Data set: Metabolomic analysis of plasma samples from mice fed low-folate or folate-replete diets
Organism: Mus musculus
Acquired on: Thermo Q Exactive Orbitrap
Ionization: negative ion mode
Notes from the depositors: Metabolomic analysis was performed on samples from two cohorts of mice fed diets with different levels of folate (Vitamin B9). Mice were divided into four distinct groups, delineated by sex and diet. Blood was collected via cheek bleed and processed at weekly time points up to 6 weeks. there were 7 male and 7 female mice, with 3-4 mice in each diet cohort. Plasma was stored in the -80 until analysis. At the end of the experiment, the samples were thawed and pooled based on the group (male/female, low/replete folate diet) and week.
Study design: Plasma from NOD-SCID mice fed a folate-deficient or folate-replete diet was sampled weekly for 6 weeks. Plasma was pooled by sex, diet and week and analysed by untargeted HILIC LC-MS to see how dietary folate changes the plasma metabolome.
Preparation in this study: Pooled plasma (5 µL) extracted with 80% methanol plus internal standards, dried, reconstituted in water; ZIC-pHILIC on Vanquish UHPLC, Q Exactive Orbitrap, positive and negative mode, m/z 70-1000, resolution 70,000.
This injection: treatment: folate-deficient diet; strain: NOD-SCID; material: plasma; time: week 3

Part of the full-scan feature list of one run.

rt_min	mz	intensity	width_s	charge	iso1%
8.81	843.564	3.7e4	10	-	-
8.81	168.031	3.3e4	12	-	-
8.83	215.050	9.1e4	19	-	-
8.83	807.201	6.8e4	10	-	-
8.83	116.973	6.8e4	7	-	-
8.83	214.811	6.1e4	9	-	-
8.83	201.802	6.1e4	16	-	-
8.83	215.812	5.6e4	20	-	-
8.83	205.072	5.4e4	8	-	-
8.83	128.973	4.3e4	8	-	-
8.83	114.020	3.6e4	7	-	-
8.84	199.805	2.3e5	12	-	-
8.84	253.915	1.1e5	7	-	-
8.84	257.820	9.2e4	9	-	-
8.84	273.062	5.3e4	16	-	-
8.84	894.590	4.0e4	9	-	-
8.84	257.034	3.8e4	17	-	-
8.84	214.019	3.7e4	12	-	-
8.84	199.062	3.6e4	13	-	-
8.86	306.101	2.3e5	8	-	-
8.86	212.021	1.4e5	12	-	-
8.86	176.010	1.4e5	7	-	-
8.86	200.054	1.0e5	6	-	-
8.86	255.913	5.0e4	6	-	-
8.86	166.994	4.0e4	20	-	-
8.86	204.056	3.7e4	6	-	-
8.88	74.025	1.3e5	9	-	-
8.88	255.823	7.9e4	9	-	-
8.88	305.104	5.2e4	12	-	-
8.88	261.150	5.0e4	13	-	-
8.88	184.962	4.6e4	7	-	-
8.88	887.620	4.0e4	8	-	-
8.88	72.009	3.9e4	6	-	-
8.88	216.948	3.9e4	9	-	-
8.88	259.816	3.2e4	10	-	-
8.90	294.070	2.1e5	9	-	-
8.90	271.103	9.0e4	10	-	-
8.90	221.033	5.2e4	8	-	-
8.90	866.560	4.2e4	21	-	-
8.90	117.056	4.1e4	13	-	-
8.92	80.965	3.6e5	306	-	-
8.92	303.125	1.8e5	9	-	-
8.92	137.036	1.3e5	15	-	-
8.92	110.072	9.2e4	21	-	-
8.92	145.015	7.2e4	21	-	-
8.92	152.036	5.6e4	22	-	-
8.92	118.080	5.4e4	17	-	-
8.92	807.472	4.4e4	7	-	-
8.92	273.110	4.0e4	5	-	-
8.92	167.012	3.2e4	8	-	-
8.94	328.117	3.5e5	12	-	-
8.94	316.116	2.0e5	14	-	-
8.94	436.159	1.6e5	10	-	-
8.94	83.014	9.8e4	7	-	-
8.94	152.996	9.7e4	9	-	-
8.94	243.051	8.8e4	25	-	-
8.94	78.959	8.2e4	9	-	-
8.94	192.989	6.8e4	12	-	-
8.94	190.018	6.6e4	14	-	-
8.94	284.034	4.3e4	9	-	-
8.94	120.070	3.7e4	21	-	-
8.96	334.126	3.1e5	20	-	-
8.96	111.009	2.7e5	7	-	-
8.96	162.070	2.3e5	20	-	-
8.96	188.021	2.1e5	13	-	-
8.96	226.049	1.5e5	13	-	-
8.96	411.166	1.3e5	9	-	-
8.96	89.044	1.0e5	16	-	-
8.96	807.290	8.2e4	14	-	-
8.96	302.102	7.7e4	13	-	-
8.96	420.177	5.3e4	7	-	-
8.96	282.252	4.4e4	7	-	-
8.96	242.087	4.4e4	7	-	-
8.96	540.216	3.5e4	6	-	-
8.96	122.033	3.4e4	17	-	-
8.98	155.060	1.4e5	16	-	-
8.98	335.063	8.5e4	14	-	-
8.98	299.025	7.9e4	12	-	-
8.98	331.114	5.7e4	16	-	-
8.98	369.085	5.4e4	6	-	-
8.98	183.103	5.2e4	41	-	-
8.98	196.073	4.6e4	8	-	-
8.98	346.128	4.4e4	13	-	-
8.98	205.036	3.9e4	10	-	-
8.98	293.076	3.9e4	12	-	-
8.98	185.046	3.8e4	8	-	-
8.98	125.001	3.5e4	8	-	-
8.98	93.001	3.2e4	10	-	-
9.00	341.151	1.8e5	13	-	-
9.00	99.009	1.4e5	45	-	-
9.00	177.041	1.1e5	34	-	-
9.00	888.022	1.1e5	15	-	-
9.00	533.153	1.1e5	10	-	-
9.00	162.077	1.0e5	22	-	-
9.00	154.056	9.8e4	19	-	-
9.00	520.157	9.5e4	13	-	-
9.00	187.062	9.4e4	20	-	-
9.00	112.052	8.9e4	17	-	-
9.00	807.108	8.0e4	14	-	-
9.00	288.121	6.7e4	13	-	-
9.00	249.150	6.6e4	5	-	-
9.00	346.993	5.2e4	7	-	-
9.00	184.062	5.0e4	46	-	-
9.00	340.126	4.9e4	12	-	-
9.00	215.093	4.6e4	22	-	-
9.00	141.056	3.4e4	12	-	-
9.00	213.187	3.3e4	10	-	-
9.02	111.009	3.2e5	8	-	-
9.02	439.149	2.5e5	13	1	17
9.02	224.066	1.7e5	12	-	-
9.02	152.044	1.1e5	10	-	-
9.02	215.056	1.1e5	22	-	-
9.02	103.999	7.7e4	27	-	-
9.02	316.126	7.3e4	9	-	-
9.02	541.139	6.8e4	7	-	-
9.02	367.069	5.8e4	8	-	-
9.02	283.103	4.7e4	9	-	-
9.02	84.009	4.5e4	109	-	-
9.02	146.025	4.2e4	28	-	-
9.02	411.115	3.8e4	6	-	-
9.04	154.999	2.4e5	14	-	-
9.04	92.048	2.0e5	8	-	-
9.04	212.066	1.8e5	13	-	-
9.04	343.138	1.4e5	19	-	-
9.04	269.014	1.2e5	10	-	-
9.04	159.067	9.7e4	12	-	-
9.04	245.115	7.1e4	22	-	-
9.04	986.799	6.1e4	10	-	-
9.04	136.052	5.9e4	19	-	-
9.04	431.067	5.5e4	9	-	-
9.04	187.042	5.2e4	19	-	-
9.04	199.098	4.3e4	10	-	-
9.04	146.046	4.1e4	7	-	-
9.04	541.071	3.3e4	15	-	-
9.06	176.044	2.3e5	21	-	-
9.06	217.039	2.0e5	32	-	-
9.06	462.098	1.1e5	14	-	-
9.06	127.021	6.7e4	10	-	-
9.06	449.078	5.8e4	10	-	-
9.06	335.130	5.2e4	13	-	-
9.06	211.025	4.3e4	8	-	-
9.08	161.010	9.3e4	16	-	-
9.08	569.152	8.6e4	12	-	-
9.08	265.148	7.4e4	28	-	-
9.08	278.982	7.3e4	31	-	-
9.08	329.124	5.9e4	17	-	-
9.08	211.084	5.3e4	9	-	-
9.08	371.067	5.2e4	51	-	-
9.08	122.025	3.7e4	10	-	-
9.08	116.973	3.7e4	9	-	-
9.10	239.023	1.6e5	19	-	-
9.10	192.052	1.6e5	13	-	-
9.10	215.057	9.1e4	56	-	-
9.10	94.030	8.9e4	34	-	-
9.10	185.056	8.6e4	20	-	-
9.10	214.073	7.6e4	15	-	-
9.10	212.055	6.7e4	10	-	-
9.10	118.041	6.5e4	12	-	-
9.10	268.104	6.2e4	8	-	-
9.10	125.018	6.0e4	9	-	-
9.10	191.068	5.0e4	25	-	-
9.10	298.990	4.1e4	9	-	-
9.10	111.045	4.0e4	38	-	-
9.11	118.981	2.0e5	13	-	-
9.11	220.808	1.3e5	10	-	-
9.11	216.810	9.4e4	17	-	-
9.11	218.811	9.2e4	15	-	-
9.11	218.807	8.5e4	14	-	-
9.11	221.013	8.3e4	21	-	-
9.11	269.088	8.0e4	16	-	-
9.11	219.809	6.7e4	13	-	-
9.11	149.010	5.6e4	36	-	-
9.11	222.062	5.6e4	22	-	-
9.11	318.011	5.2e4	7	-	-
9.11	220.812	4.0e4	10	-	-
9.11	100.041	3.2e4	6	-	-
9.13	149.046	2.7e5	16	-	-
9.13	73.030	1.9e5	27	-	-
9.13	153.017	1.8e5	15	-	-
9.13	176.826	1.5e5	8	-	-
9.13	215.019	1.3e5	13	-	-
9.13	556.161	1.1e5	19	-	-
9.13	381.102	7.2e4	9	-	-
9.13	92.022	7.1e4	43	-	-
9.13	215.812	6.9e4	10	-	-
9.13	490.978	6.7e4	10	-	-
9.13	248.058	5.8e4	13	-	-
9.13	285.027	5.6e4	19	-	-
9.13	214.811	5.6e4	12	-	-
9.13	257.034	4.7e4	9	-	-
9.13	222.805	4.6e4	10	-	-
9.13	135.045	4.4e4	46	-	-
9.13	144.111	4.2e4	8	-	-
9.13	447.081	4.0e4	10	-	-
9.15	83.014	2.2e5	13	-	-
9.15	125.025	2.0e5	25	-	-
9.15	205.053	1.9e5	20	-	-
9.15	261.060	9.7e4	10	-	-
9.15	199.025	8.7e4	9	-	-
9.15	366.924	6.0e4	22	-	-
